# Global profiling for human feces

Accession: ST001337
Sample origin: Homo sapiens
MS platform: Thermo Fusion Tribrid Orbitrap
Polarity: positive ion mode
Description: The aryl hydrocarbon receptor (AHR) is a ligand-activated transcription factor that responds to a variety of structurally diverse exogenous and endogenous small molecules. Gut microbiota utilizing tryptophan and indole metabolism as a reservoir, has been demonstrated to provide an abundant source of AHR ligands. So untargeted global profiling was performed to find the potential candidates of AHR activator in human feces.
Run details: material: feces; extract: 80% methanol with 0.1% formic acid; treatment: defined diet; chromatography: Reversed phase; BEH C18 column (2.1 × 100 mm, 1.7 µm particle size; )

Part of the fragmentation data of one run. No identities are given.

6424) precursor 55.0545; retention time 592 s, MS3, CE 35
strong (>30%): 53.2853 53.4789 53.5259

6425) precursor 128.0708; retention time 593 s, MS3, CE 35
strong (>30%): 50.8324 55.1308 56.8784 62.5062 68.1196 69.4829 75.5896 76.4789 78.0848 85.3007 86.0713 93.1438 95.0198 99.0568 100.0754 100.9672 108.3012 115.3511 120.3295 122.6869 123.1116 124.2836

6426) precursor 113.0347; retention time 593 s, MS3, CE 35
strong (>30%): 75.9451 89.2965 91.5662

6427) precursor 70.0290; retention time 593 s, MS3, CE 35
strong (>30%): 51.5313 60.7988 70.0287

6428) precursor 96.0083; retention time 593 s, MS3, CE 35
strong (>30%): 63.0884 80.3344

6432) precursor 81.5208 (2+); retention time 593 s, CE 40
strong (>30%): 56.9651 58.5048 67.5101
medium (5-30%): 53.0389 70.0131 79.0546
weak (<5%): 61.6237 62.1716 67.5742 79.0183 86.4698 117.2804

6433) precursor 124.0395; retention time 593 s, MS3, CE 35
strong (>30%): 80.0496 124.0396
medium (5-30%): 78.0340 96.0447

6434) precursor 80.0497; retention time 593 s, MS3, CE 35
strong (>30%): 80.0497
medium (5-30%): 53.0386
weak (<5%): 54.7903

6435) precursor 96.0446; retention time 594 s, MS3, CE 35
strong (>30%): 96.0446
medium (5-30%): 68.0499 78.0343
weak (<5%): 56.0881

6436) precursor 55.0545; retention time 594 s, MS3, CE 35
strong (>30%): 50.5599 50.8602 51.1185 51.9509 53.4890

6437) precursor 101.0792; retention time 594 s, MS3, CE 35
strong (>30%): 82.1490

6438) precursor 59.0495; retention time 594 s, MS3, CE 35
strong (>30%): 54.0125

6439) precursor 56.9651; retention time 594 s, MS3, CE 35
strong (>30%): 56.9652
medium (5-30%): 50.7687 51.5681 52.7655 53.1801 53.6040 54.8388 55.3013

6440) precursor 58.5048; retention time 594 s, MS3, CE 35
strong (>30%): 50.5281 50.9096 51.0726 53.2884 55.0802 56.5675 56.8641 56.8862

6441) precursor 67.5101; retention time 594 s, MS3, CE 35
strong (>30%): 51.6511

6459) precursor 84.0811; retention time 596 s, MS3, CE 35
strong (>30%): 56.0497 84.0811
medium (5-30%): 55.0545 82.0654
weak (<5%): 52.3562

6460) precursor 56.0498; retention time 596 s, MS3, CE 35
strong (>30%): 51.5931 53.2557 53.8721

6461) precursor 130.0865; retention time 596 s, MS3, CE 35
strong (>30%): 84.0814 85.9664

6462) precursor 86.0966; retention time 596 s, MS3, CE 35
strong (>30%): 52.6941 59.4028 73.4863

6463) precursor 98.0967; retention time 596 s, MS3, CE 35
strong (>30%): 70.0654 98.0963
medium (5-30%): 56.8818

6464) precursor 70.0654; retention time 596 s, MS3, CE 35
strong (>30%): 55.3577 55.3741 57.1678 57.3702 59.2734 59.8052 61.0529 64.9313 65.9477 70.0657

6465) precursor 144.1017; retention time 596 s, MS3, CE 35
strong (>30%): 56.4400 58.1060 59.3407 66.5015 67.4917 67.6765 71.8510 86.1736 86.8575 91.2918 95.0040 95.1479 104.2749 104.8614 106.0014 117.1566 120.7740 122.8940 122.9326 139.9341 139.9581 141.1746

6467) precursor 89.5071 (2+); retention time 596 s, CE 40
strong (>30%): 72.9375 113.9641 131.9746 178.2759
medium (5-30%): 55.9348 72.0448 72.0811 76.8484 87.0045 96.0097 98.5120 99.9487 108.9583

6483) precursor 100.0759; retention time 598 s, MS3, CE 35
strong (>30%): 56.0497 100.0758
medium (5-30%): 56.3568

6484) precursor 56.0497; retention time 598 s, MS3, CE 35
strong (>30%): 56.0499

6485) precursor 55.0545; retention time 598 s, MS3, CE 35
strong (>30%): 52.2775

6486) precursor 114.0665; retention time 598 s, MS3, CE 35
strong (>30%): 50.1507 52.9236 53.5248 53.9730 54.6125 62.4602 62.8990 62.9337 62.9461 62.9535 68.3648 68.7855 72.1826 72.2885 72.9745 79.2580 87.0237 91.7290 93.4340 97.7397 104.4362 104.7946

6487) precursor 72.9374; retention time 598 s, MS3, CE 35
strong (>30%): 55.9348 70.3981 72.9374

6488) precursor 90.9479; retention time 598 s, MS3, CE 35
strong (>30%): 50.7893 52.0428 52.1006 53.4100 58.4146 59.3365 60.8501 64.5760 64.9516 66.1578 67.7199 68.4790 68.8829 70.4983 71.1180 73.7501 74.1557 74.9905 80.8826 87.4558 87.8812 88.2656

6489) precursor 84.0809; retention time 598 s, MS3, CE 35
strong (>30%): 82.9573
